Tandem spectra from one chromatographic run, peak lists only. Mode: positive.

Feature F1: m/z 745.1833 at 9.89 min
{"mass": [115.078,117.093,157.123,313.200,380.251,389.257,409.271,438.294,438.794,447.298,448.304,467.315,496.331,496.840,503.324,505.333,525.350,554.391,563.387,679.468,737.505,745.183], "int": [0.02,0.03,0.02,0.02,0.03,0.02,0.03,0.04,0.03,0.02,0.02,0.03,0.04,0.02,0.02,0.03,0.03,0.02,0.02,0.02,0.03,1.00]}

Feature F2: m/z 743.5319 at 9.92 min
{"mass": [117.094,175.135,203.094,232.120,262.257,263.261,380.257,409.271,438.293,438.794,467.313,467.815,496.338,525.356,525.847,554.379,562.522,563.385,583.397,621.422,737.509,741.574], "int": [0.22,0.26,0.21,0.21,1.00,0.21,0.20,0.21,0.33,0.16,0.61,0.18,0.26,0.28,0.17,0.14,0.18,0.18,0.21,0.28,0.21,0.15]}

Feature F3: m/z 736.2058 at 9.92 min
{"mass": [117.093,157.106,175.135,186.128,313.203,351.230,380.251,389.255,409.272,409.773,438.293,438.797,447.297,467.313,467.818,496.335,496.834,505.342,525.358,554.378,583.395,621.425], "int": [0.32,0.28,0.30,0.40,0.26,0.33,0.67,0.45,0.86,0.29,0.97,0.44,0.42,1.00,0.39,0.78,0.35,0.26,0.62,0.49,0.26,0.23]}

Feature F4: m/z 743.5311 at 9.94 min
{"mass": [108.087,117.095,175.136,215.149,232.113,262.255,290.159,351.230,380.245,389.254,409.275,438.291,438.797,447.292,467.310,496.327,496.841,505.343,525.361,554.373,679.471,737.512], "int": [0.35,0.56,0.61,0.33,0.29,1.00,0.33,0.41,0.47,0.44,0.86,0.71,0.34,0.34,0.67,0.45,0.57,0.48,0.54,0.64,0.52,0.45]}

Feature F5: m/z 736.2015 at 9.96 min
{"mass": [117.094,175.136,186.128,313.202,351.231,380.251,389.254,409.272,409.772,438.292,438.795,447.297,467.314,467.818,496.333,496.838,505.339,525.356,554.375,583.393,612.417,679.468], "int": [0.41,0.27,0.29,0.34,0.49,0.71,0.36,0.88,0.27,0.95,0.49,0.58,0.78,0.41,1.00,0.39,0.30,0.70,0.39,0.35,0.28,0.27]}

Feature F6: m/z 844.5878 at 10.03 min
{"mass": [81.031,117.091,137.108,157.105,175.138,186.127,215.150,233.178,244.168,389.255,447.300,505.338,563.382,564.382,621.420,679.477,737.513,738.520,795.550,844.587], "int": [0.01,0.02,0.01,0.01,0.03,0.02,0.01,0.01,0.01,0.02,0.02,0.01,0.03,0.01,0.02,0.01,0.02,0.01,0.01,1.00]}

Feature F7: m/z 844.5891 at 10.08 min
{"mass": [117.094,186.125,233.178,337.106,365.141,389.259,505.346,563.376,564.383,679.474,844.586], "int": [0.02,0.02,0.03,0.03,0.03,0.03,0.04,0.04,0.02,0.03,1.00]}

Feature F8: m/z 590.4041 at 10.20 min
{"mass": [174.078,175.077,175.135,203.095,211.028,232.114,247.053,249.065,261.134,307.113,313.199,331.209,380.245,447.298,481.240,505.335,590.405], "int": [0.04,0.02,0.02,0.04,0.02,0.03,0.03,0.04,0.03,0.02,0.02,0.02,0.02,0.02,0.02,0.03,1.00]}

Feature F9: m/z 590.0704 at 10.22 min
{"mass": [155.081,174.076,175.071,203.093,232.115,249.067,290.163,365.150,389.256,438.301,447.294,563.377,587.414,590.069], "int": [0.03,0.07,0.04,0.07,0.05,0.06,0.02,0.03,0.03,0.03,0.03,0.02,0.02,1.00]}

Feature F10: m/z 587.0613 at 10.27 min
{"mass": [161.085,174.076,203.096,232.119,261.139,409.272,447.297,475.994,558.021,583.903], "int": [0.26,0.35,0.46,0.26,0.26,0.19,0.22,0.26,1.00,0.20]}

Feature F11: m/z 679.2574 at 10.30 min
{"mass": [337.108,338.116,365.141,366.144,367.144,677.415], "int": [0.50,0.07,1.00,0.29,0.04,0.10]}

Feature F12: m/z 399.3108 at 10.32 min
{"mass": [98.990,115.968,117.960,144.139,284.304,396.426,397.429,399.312], "int": [0.04,0.09,0.05,0.10,0.04,0.44,0.29,1.00]}

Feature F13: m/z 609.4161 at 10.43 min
{"mass": [117.091,155.080,174.076,175.137,203.096,204.091,232.116,233.112,233.176,249.063,251.062,380.246,389.259,409.266,438.292,447.301,467.315,496.837,505.342,563.375,597.328,609.416], "int": [0.02,0.02,0.03,0.02,0.06,0.02,0.05,0.02,0.02,0.02,0.01,0.01,0.02,0.02,0.01,0.05,0.02,0.01,0.02,0.02,0.01,1.00]}

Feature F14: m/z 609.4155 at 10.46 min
{"mass": [87.046,117.092,155.080,174.074,175.073,203.098,209.032,232.116,233.176,247.048,249.063,251.063,261.136,262.136,389.254,423.187,447.299,448.300,505.340,525.352,563.374,609.415], "int": [0.02,0.03,0.03,0.05,0.03,0.04,0.02,0.03,0.01,0.02,0.02,0.01,0.03,0.03,0.03,0.01,0.02,0.02,0.02,0.02,0.02,1.00]}

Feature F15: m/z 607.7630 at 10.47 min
{"mass": [115.074,117.096,155.081,157.122,174.074,175.074,175.137,203.095,204.094,232.089,232.115,233.115,249.068,261.142,389.256,409.266,438.300,447.303,505.343,563.383,599.322,605.413], "int": [0.33,0.48,0.35,0.36,1.00,0.43,0.32,0.98,0.74,0.36,0.52,0.53,0.42,0.64,0.46,0.49,0.30,0.67,0.70,0.41,0.30,0.37]}

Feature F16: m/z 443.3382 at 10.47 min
{"mass": [333.106,441.336,443.337], "int": [0.05,0.09,1.00]}

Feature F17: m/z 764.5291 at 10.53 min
{"mass": [87.045,117.092,175.134,203.093,232.115,233.173,302.206,313.196,351.225,380.250,380.747,409.274,438.295,447.293,467.310,467.813,505.330,525.357,563.382,621.423,737.501,764.530], "int": [0.04,0.09,0.05,0.04,0.06,0.06,0.04,0.06,0.04,0.04,0.05,0.06,0.05,0.07,0.12,0.08,0.07,0.07,0.04,0.05,0.04,1.00]}

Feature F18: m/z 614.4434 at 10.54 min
{"mass": [87.047,108.089,115.075,117.092,157.110,175.137,233.178,389.256,447.296,487.331,505.342,563.377], "int": [0.44,1.00,0.42,0.77,0.43,0.54,0.53,0.81,0.59,0.38,0.46,0.71]}

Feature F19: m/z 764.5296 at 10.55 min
{"mass": [117.093,174.073,203.094,251.057,261.139,342.220,380.249,409.269,438.281,438.797,467.315,496.340,525.340,526.357,554.377,554.875,563.380,621.434,679.477,737.504,738.503,764.529], "int": [0.07,0.04,0.04,0.03,0.04,0.03,0.07,0.09,0.04,0.03,0.09,0.06,0.03,0.04,0.07,0.05,0.04,0.05,0.04,0.04,0.04,1.00]}

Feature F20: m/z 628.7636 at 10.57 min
{"mass": [117.091,155.084,174.069,203.095,232.116,261.138,286.887,313.206,389.251,409.265,438.297,447.294,448.303,467.312,467.815,496.336,505.333,621.417,622.432,625.037,625.312,628.763], "int": [0.02,0.02,0.03,0.04,0.04,0.03,0.02,0.03,0.02,0.04,0.03,0.04,0.02,0.02,0.02,0.03,0.04,0.04,0.03,0.02,0.02,1.00]}

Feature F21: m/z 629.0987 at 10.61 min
{"mass": [155.080,203.092,204.092,209.034,233.115,286.886,313.202,317.175,380.253,389.257,409.269,423.198,438.289,438.800,447.301,467.314,467.818,496.337,505.339,563.384,621.419,629.098], "int": [0.02,0.02,0.02,0.01,0.03,0.02,0.02,0.02,0.02,0.03,0.02,0.01,0.02,0.02,0.05,0.03,0.02,0.02,0.06,0.04,0.03,1.00]}

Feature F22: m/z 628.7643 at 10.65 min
{"mass": [117.091,154.056,174.075,175.071,203.096,233.115,286.887,313.204,351.230,380.247,389.257,409.272,438.296,447.298,467.315,496.335,496.832,505.345,506.349,563.383,621.417,628.764], "int": [0.02,0.01,0.02,0.02,0.02,0.03,0.02,0.02,0.02,0.03,0.03,0.02,0.02,0.03,0.02,0.02,0.02,0.02,0.01,0.04,0.04,1.00]}

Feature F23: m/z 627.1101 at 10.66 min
{"mass": [117.090,174.074,203.096,204.094,232.118,233.115,290.159,389.258,409.273,438.291,447.291,467.308,505.332,541.016,542.011,563.379,564.390,621.422,623.038,624.038,624.388,625.026], "int": [0.05,0.05,0.09,0.06,0.06,0.06,0.05,0.09,0.10,0.12,0.10,0.06,0.06,0.05,0.08,0.10,0.05,0.11,0.12,1.00,0.06,0.11]}

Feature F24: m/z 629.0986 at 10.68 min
{"mass": [117.094,174.075,175.074,203.096,204.093,313.204,351.229,371.242,380.253,389.256,429.285,438.294,438.789,447.300,467.315,467.809,496.336,505.336,525.346,563.382,621.426,629.097], "int": [0.01,0.02,0.02,0.02,0.02,0.02,0.02,0.02,0.03,0.03,0.01,0.04,0.02,0.03,0.01,0.02,0.02,0.03,0.01,0.03,0.03,1.00]}

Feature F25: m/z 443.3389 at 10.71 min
{"mass": [179.984,399.235,441.318,443.337], "int": [0.05,0.06,0.07,1.00]}

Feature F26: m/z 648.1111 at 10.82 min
{"mass": [99.081,117.091,174.074,175.135,203.093,233.112,249.067,290.160,337.109,338.111,380.248,389.248,409.270,438.287,438.792,447.297,467.309,496.328,503.323,563.376,621.421,648.111], "int": [0.03,0.03,0.04,0.02,0.03,0.02,0.02,0.02,0.29,0.05,0.03,0.03,0.03,0.04,0.02,0.05,0.04,0.06,0.02,0.02,0.04,1.00]}

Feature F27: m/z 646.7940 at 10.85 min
{"mass": [117.092,155.079,174.074,175.073,175.137,203.094,232.119,233.111,261.138,337.111,371.247,380.250,389.257,409.264,438.294,447.294,467.312,496.330,496.837,505.341,563.379,621.424], "int": [0.18,0.21,0.22,0.15,0.17,0.25,0.22,0.18,0.20,1.00,0.24,0.15,0.25,0.19,0.31,0.45,0.26,0.16,0.22,0.23,0.20,0.24]}

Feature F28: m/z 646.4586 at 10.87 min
{"mass": [117.093,174.074,175.076,175.138,232.117,249.066,337.109,351.229,380.250,389.259,409.268,409.772,438.287,438.792,447.295,448.300,467.312,496.337,505.337,554.374,563.376,621.427], "int": [0.63,0.50,0.38,0.36,0.46,0.33,0.98,0.43,0.31,0.52,0.77,0.37,0.94,0.57,0.84,0.37,0.55,0.44,1.00,0.31,0.51,0.81]}

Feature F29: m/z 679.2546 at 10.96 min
{"mass": [288.881,290.879,337.107,338.110,365.139,366.143,367.143,677.418], "int": [0.03,0.05,0.45,0.12,1.00,0.20,0.04,0.07]}

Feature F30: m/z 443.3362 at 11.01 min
{"mass": [315.099,341.193,389.169,441.317,443.338], "int": [0.06,0.05,0.08,0.09,1.00]}

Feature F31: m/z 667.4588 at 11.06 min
{"mass": [117.093,175.136,186.123,203.096,249.057,313.209,331.211,371.245,380.245,389.259,409.269,438.294,447.293,467.308,467.817,495.324,496.330,505.336,525.345,563.381,621.416,667.457], "int": [0.03,0.05,0.02,0.03,0.02,0.03,0.03,0.04,0.02,0.05,0.04,0.05,0.03,0.05,0.02,0.02,0.02,0.07,0.03,0.02,0.03,1.00]}

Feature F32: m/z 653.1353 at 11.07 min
{"mass": [108.087,115.078,117.092,137.108,157.125,174.070,175.137,233.175,249.060,337.057,337.108,338.114,389.257,447.296,505.343,563.378,621.422], "int": [0.14,0.07,0.10,0.06,0.05,0.05,0.14,0.07,0.04,0.04,1.00,0.11,0.06,0.07,0.07,0.09,0.07]}

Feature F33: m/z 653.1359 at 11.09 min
{"mass": [87.044,108.088,117.094,137.111,157.120,166.132,175.137,233.173,337.109,338.111,339.113,447.299,503.317,505.336,563.382,564.376,621.422], "int": [0.06,0.15,0.17,0.06,0.08,0.07,0.08,0.08,1.00,0.19,0.07,0.09,0.04,0.14,0.07,0.05,0.06]}

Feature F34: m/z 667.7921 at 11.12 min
{"mass": [117.091,175.075,175.136,203.096,232.116,380.252,380.753,389.252,409.269,409.777,438.290,438.794,447.296,467.314,496.333,496.834,505.336,506.337,525.351,563.374,621.421,667.791], "int": [0.03,0.01,0.02,0.02,0.01,0.03,0.01,0.03,0.03,0.02,0.05,0.03,0.02,0.04,0.02,0.02,0.04,0.02,0.03,0.03,0.04,1.00]}

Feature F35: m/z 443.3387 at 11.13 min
{"mass": [389.172,441.319,443.337], "int": [0.07,0.05,1.00]}

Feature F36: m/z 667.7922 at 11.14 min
{"mass": [117.092,175.135,186.125,233.114,233.177,313.197,380.250,389.252,409.271,438.288,438.792,439.293,447.298,467.310,496.338,505.338,525.353,554.383,563.383,583.395,621.416,667.792], "int": [0.02,0.02,0.02,0.02,0.01,0.02,0.03,0.03,0.04,0.03,0.02,0.01,0.05,0.02,0.02,0.03,0.03,0.01,0.04,0.01,0.04,1.00]}

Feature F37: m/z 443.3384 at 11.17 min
{"mass": [259.038,315.097,399.235,441.323,443.338], "int": [0.04,0.03,0.03,0.03,1.00]}

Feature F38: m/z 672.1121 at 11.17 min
{"mass": [117.091,174.075,207.017,209.031,249.066,261.139,286.887,288.877,305.094,365.149,505.336,539.277,621.428,667.785,668.122,668.360,668.462,668.793,669.038,669.130,669.461,670.432], "int": [0.05,0.07,0.06,0.05,0.07,0.05,0.07,0.04,0.05,0.09,0.09,0.04,0.08,0.08,0.20,0.05,1.00,0.56,0.06,0.17,0.09,0.07]}

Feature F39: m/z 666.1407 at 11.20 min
{"mass": [117.092,155.081,174.073,186.122,331.209,351.226,371.245,380.251,389.255,409.272,429.284,438.289,438.788,447.294,467.310,467.807,496.331,496.836,505.336,554.375,563.375,621.419], "int": [0.63,0.37,0.37,0.40,0.49,0.39,0.42,0.62,0.77,0.69,0.31,0.77,0.58,0.98,0.62,0.37,1.00,0.48,0.80,0.40,0.64,0.66]}

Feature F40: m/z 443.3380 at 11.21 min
{"mass": [259.036,315.099,389.170,399.244,441.330,443.337], "int": [0.06,0.05,0.10,0.07,0.07,1.00]}

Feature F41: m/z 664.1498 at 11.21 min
{"mass": [117.092,174.075,186.128,233.176,261.138,331.209,380.248,380.749,389.251,409.268,409.773,438.291,438.792,447.296,467.313,467.816,496.335,496.831,505.334,554.377,563.381,621.419], "int": [0.57,0.57,0.43,0.37,0.38,0.40,0.77,0.37,0.76,0.91,0.71,0.89,0.82,1.00,0.83,0.42,0.93,0.44,0.77,0.36,0.60,0.79]}

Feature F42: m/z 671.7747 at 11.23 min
{"mass": [157.102,174.072,203.098,247.047,249.063,286.886,447.295,505.339,597.314,667.447,667.790,668.126,668.341,668.462,668.796,669.129,669.346,669.452], "int": [0.02,0.02,0.05,0.03,0.03,0.03,0.03,0.02,0.03,0.04,0.12,1.00,0.02,0.75,0.24,0.07,0.03,0.04]}

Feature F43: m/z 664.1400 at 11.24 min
{"mass": [117.091,157.103,175.135,186.128,313.202,380.247,389.256,409.268,409.768,438.289,438.791,447.296,467.313,467.809,496.335,496.834,505.336,525.354,551.332,563.377,607.398,621.424], "int": [0.46,0.36,0.41,0.30,0.44,0.45,0.71,0.72,0.42,0.80,0.61,0.77,1.00,0.38,0.44,0.36,0.60,0.39,0.31,0.66,0.34,0.57]}

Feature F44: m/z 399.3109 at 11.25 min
{"mass": [115.967,133.979,147.118,248.075,324.655,352.681,353.181,353.675,397.294,399.310], "int": [0.05,0.08,0.09,0.05,0.09,0.10,0.12,0.06,0.07,1.00]}

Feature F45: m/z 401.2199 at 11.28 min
{"mass": [115.964,117.959,248.075,344.663,352.686,353.185,353.677,399.311], "int": [0.07,0.08,0.05,0.05,0.29,0.15,0.11,1.00]}

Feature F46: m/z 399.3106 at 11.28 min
{"mass": [147.118,248.070,264.106,324.654,352.681,353.183,399.310], "int": [0.07,0.11,0.06,0.05,0.17,0.15,1.00]}

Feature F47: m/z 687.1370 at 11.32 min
{"mass": [117.093,157.106,175.134,186.126,203.094,261.139,337.104,380.245,380.747,389.266,409.268,409.780,438.285,447.296,448.301,505.333,563.377,621.425,679.466,687.137], "int": [0.06,0.04,0.03,0.04,0.04,0.03,0.06,0.05,0.06,0.04,0.04,0.05,0.06,0.06,0.04,0.05,0.04,0.05,0.05,1.00]}

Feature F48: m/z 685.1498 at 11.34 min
{"mass": [117.093,174.073,175.076,175.134,337.104,380.251,389.255,409.270,409.769,438.289,447.297,467.308,467.816,496.329,505.341,506.340,525.346,525.861,554.366,563.380,621.425,679.470], "int": [0.30,0.37,0.36,0.55,0.37,0.62,0.46,0.52,0.51,0.65,0.52,0.86,0.45,0.34,0.34,0.39,0.42,1.00,0.34,0.38,0.61,0.70]}

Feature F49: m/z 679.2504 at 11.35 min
{"mass": [337.108,338.111,351.228,365.137,366.144,367.144,371.244,380.249,389.258,409.271,409.768,429.294,438.795,447.298,467.309,467.812,496.332,505.344,563.385,621.418,677.125,677.418], "int": [0.46,0.06,0.07,1.00,0.24,0.06,0.07,0.09,0.13,0.07,0.07,0.05,0.05,0.11,0.12,0.05,0.09,0.12,0.08,0.07,0.06,0.14]}

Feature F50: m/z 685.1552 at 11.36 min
{"mass": [117.093,175.134,186.126,313.196,331.206,342.723,380.248,389.255,400.260,409.272,438.291,438.791,447.295,467.309,496.335,496.832,505.345,525.353,554.878,563.372,621.424,679.458], "int": [0.45,0.65,0.48,0.48,0.41,0.52,0.58,0.95,0.43,0.82,0.68,0.68,0.91,1.00,0.68,0.57,0.74,0.68,0.59,0.54,0.51,0.85]}

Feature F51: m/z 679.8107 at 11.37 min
{"mass": [115.075,117.093,175.134,337.108,338.111,365.138,366.142,380.248,380.747,389.255,409.268,438.287,438.790,447.298,467.313,467.811,496.337,496.836,505.340,621.426,677.120,677.450], "int": [0.08,0.09,0.08,0.56,0.12,1.00,0.20,0.15,0.07,0.12,0.12,0.10,0.12,0.20,0.17,0.08,0.19,0.09,0.14,0.07,0.09,0.10]}

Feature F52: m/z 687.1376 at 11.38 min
{"mass": [117.093,175.136,337.111,351.227,371.239,380.248,389.254,409.268,438.291,438.795,447.296,467.312,467.813,496.338,505.345,525.354,554.367,563.383,621.418,679.462,680.470,687.139], "int": [0.03,0.03,0.03,0.03,0.02,0.03,0.04,0.04,0.05,0.04,0.04,0.06,0.02,0.03,0.04,0.05,0.03,0.04,0.04,0.04,0.02,1.00]}

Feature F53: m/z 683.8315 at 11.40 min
{"mass": [117.094,175.135,313.200,365.140,366.144,380.250,380.750,389.251,409.267,409.775,438.291,438.791,447.295,467.310,496.333,496.838,505.332,525.354,525.846,563.378,621.421,679.464], "int": [0.60,0.75,0.71,0.61,0.68,0.70,0.44,0.86,0.80,0.59,0.90,0.77,1.00,0.83,0.70,0.46,0.60,0.52,0.47,0.80,0.66,0.80]}

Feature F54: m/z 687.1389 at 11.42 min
{"mass": [117.092,175.135,186.124,313.203,351.226,380.251,389.255,409.269,409.772,438.292,438.795,447.298,467.312,467.814,496.333,496.831,505.336,525.352,563.383,621.419,679.461,687.138], "int": [0.02,0.02,0.02,0.02,0.02,0.02,0.03,0.05,0.02,0.04,0.02,0.06,0.04,0.03,0.04,0.02,0.04,0.03,0.05,0.04,0.04,1.00]}

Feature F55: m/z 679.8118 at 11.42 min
{"mass": [117.092,186.123,313.204,337.109,338.110,365.139,366.142,380.248,380.753,389.251,409.267,438.291,438.795,447.297,467.313,467.809,496.336,496.828,505.339,525.349,563.385,621.420], "int": [0.22,0.12,0.12,0.57,0.13,1.00,0.30,0.14,0.11,0.19,0.21,0.33,0.12,0.22,0.18,0.12,0.28,0.15,0.19,0.14,0.12,0.19]}

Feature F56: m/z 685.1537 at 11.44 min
{"mass": [117.093,157.105,175.135,186.125,233.174,351.227,380.249,389.254,409.272,438.291,438.794,447.295,467.312,467.813,496.326,496.835,505.335,525.355,563.380,621.421,679.464,680.464], "int": [0.41,0.27,0.30,0.35,0.39,0.37,0.76,0.39,0.79,0.82,0.50,0.82,1.00,0.69,0.40,0.43,0.81,0.53,0.48,0.63,0.93,0.30]}

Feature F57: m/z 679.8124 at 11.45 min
{"mass": [117.092,175.136,186.124,337.106,338.112,365.139,366.145,380.245,389.253,409.268,409.769,438.291,438.792,447.295,467.310,496.331,496.828,505.343,525.348,554.375,563.381,621.422], "int": [0.11,0.10,0.13,0.50,0.10,1.00,0.22,0.23,0.19,0.25,0.13,0.24,0.13,0.23,0.23,0.24,0.12,0.16,0.10,0.11,0.12,0.10]}

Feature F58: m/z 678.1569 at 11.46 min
{"mass": [117.094,186.127,313.200,337.108,351.225,365.139,366.142,380.252,380.754,389.254,409.269,438.291,447.299,448.302,467.315,467.820,496.836,505.342,525.352,525.855,554.373,621.423], "int": [0.12,0.14,0.11,0.60,0.10,1.00,0.27,0.18,0.09,0.18,0.19,0.26,0.17,0.10,0.18,0.14,0.15,0.13,0.14,0.10,0.11,0.17]}

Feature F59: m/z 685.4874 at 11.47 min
{"mass": [117.091,157.121,186.126,380.248,389.253,409.272,409.769,438.291,438.795,447.296,467.311,467.811,496.330,496.833,505.336,525.354,525.852,554.371,563.375,621.421,679.465,680.465], "int": [0.68,0.35,0.44,0.49,0.82,0.93,0.57,0.82,0.35,0.69,1.00,0.42,0.52,0.47,0.74,0.52,0.39,0.39,0.84,0.84,0.80,0.34]}

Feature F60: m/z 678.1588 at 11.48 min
{"mass": [117.093,175.133,186.127,337.107,338.112,365.139,366.142,380.249,389.256,409.268,409.771,438.290,438.792,447.296,466.304,467.312,496.332,496.829,525.356,554.378,554.866,563.381], "int": [0.14,0.10,0.10,0.38,0.11,1.00,0.14,0.16,0.15,0.32,0.09,0.19,0.15,0.18,0.08,0.20,0.18,0.09,0.09,0.09,0.09,0.09]}

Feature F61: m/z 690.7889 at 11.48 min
{"mass": [99.082,117.094,157.102,174.074,203.092,307.108,447.295,539.268,541.273,563.371,597.317,679.455,680.466,686.803,687.140,687.473,687.583,687.808,688.142,688.479,688.796], "int": [0.01,0.01,0.01,0.01,0.01,0.01,0.02,0.01,0.01,0.02,0.02,0.02,0.01,0.06,0.95,1.00,0.01,0.61,0.19,0.05,0.02]}

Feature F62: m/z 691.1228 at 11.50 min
{"mass": [203.091,232.116,249.060,307.100,365.149,447.298,481.244,496.338,505.340,563.368,621.434,662.554,679.455,686.786,687.139,687.473,687.808,687.969,688.055,688.141,688.480,688.800], "int": [0.03,0.02,0.02,0.02,0.02,0.02,0.02,0.02,0.02,0.03,0.02,0.02,0.02,0.02,0.13,1.00,0.75,0.02,0.02,0.39,0.12,0.03]}

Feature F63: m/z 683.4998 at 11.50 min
{"mass": [117.093,186.126,337.106,351.225,366.140,380.249,380.748,389.251,409.270,409.772,438.293,438.791,447.295,467.312,467.813,496.330,496.837,505.338,525.352,563.381,621.424,679.463], "int": [0.44,0.44,0.37,0.44,0.60,0.63,0.46,0.61,1.00,0.55,0.85,0.56,0.80,0.73,0.48,0.62,0.48,0.50,0.50,0.56,0.62,0.52]}

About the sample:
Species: Homo sapiens
MS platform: maXis
Preparation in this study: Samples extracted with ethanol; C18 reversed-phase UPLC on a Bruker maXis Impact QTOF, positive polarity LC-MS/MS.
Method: C18 RP-UPLC maXis Impact positive mode
Material: skin swab
Clinical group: healthy late preterm infant
